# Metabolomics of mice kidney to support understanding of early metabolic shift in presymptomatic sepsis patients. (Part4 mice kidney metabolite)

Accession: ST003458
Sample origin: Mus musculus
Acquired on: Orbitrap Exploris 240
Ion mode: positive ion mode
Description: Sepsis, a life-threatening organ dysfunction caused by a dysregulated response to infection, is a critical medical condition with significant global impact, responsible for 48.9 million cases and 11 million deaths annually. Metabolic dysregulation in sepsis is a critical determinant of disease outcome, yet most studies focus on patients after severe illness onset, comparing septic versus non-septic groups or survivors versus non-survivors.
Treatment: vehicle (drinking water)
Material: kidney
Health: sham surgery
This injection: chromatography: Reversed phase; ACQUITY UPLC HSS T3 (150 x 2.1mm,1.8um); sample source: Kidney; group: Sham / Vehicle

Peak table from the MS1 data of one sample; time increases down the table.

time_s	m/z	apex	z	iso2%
386	807.063	2.4e5	-	-
386	658.824	2.1e5	-	-
386	525.636	1.3e6	3	-
386	638.987	1.1e6	3	-
386	736.075	8.1e5	3	-
386	402.233	7.7e5	-	-
386	686.644	7.7e5	3	-
386	474.329	6.7e5	1	-
386	552.308	5.4e5	2	-
386	704.688	5.3e5	3	-
386	552.559	5.1e5	-	-
386	805.472	4.0e5	2	-
386	544.789	3.9e5	2	-
386	358.222	3.6e5	-	-
386	581.625	3.5e5	3	-
386	807.263	3.1e5	-	-
386	461.899	3.1e5	-	-
386	632.012	3.0e5	3	-
386	479.743	2.4e5	-	-
386	529.335	2.3e5	-	-
386	632.310	2.3e5	-	-
386	334.179	2.2e5	-	-
386	626.344	2.1e5	-	-
387	780.947	9.8e5	2	-
387	504.259	9.0e5	2	-
387	295.165	8.6e5	-	-
387	701.912	7.7e5	2	-
387	504.510	7.7e5	-	-
387	180.066	5.2e5	-	-
387	105.033	5.1e5	-	-
387	302.150	3.6e5	-	-
387	423.253	3.4e5	-	-
387	81.070	1.4e5	-	-
388	619.980	7.4e5	3	-
388	694.341	5.9e5	1	-
388	202.180	5.9e5	-	-
388	281.150	5.8e5	-	-
388	260.130	5.5e5	-	-
388	198.112	4.4e5	-	-
388	184.097	3.9e5	-	-
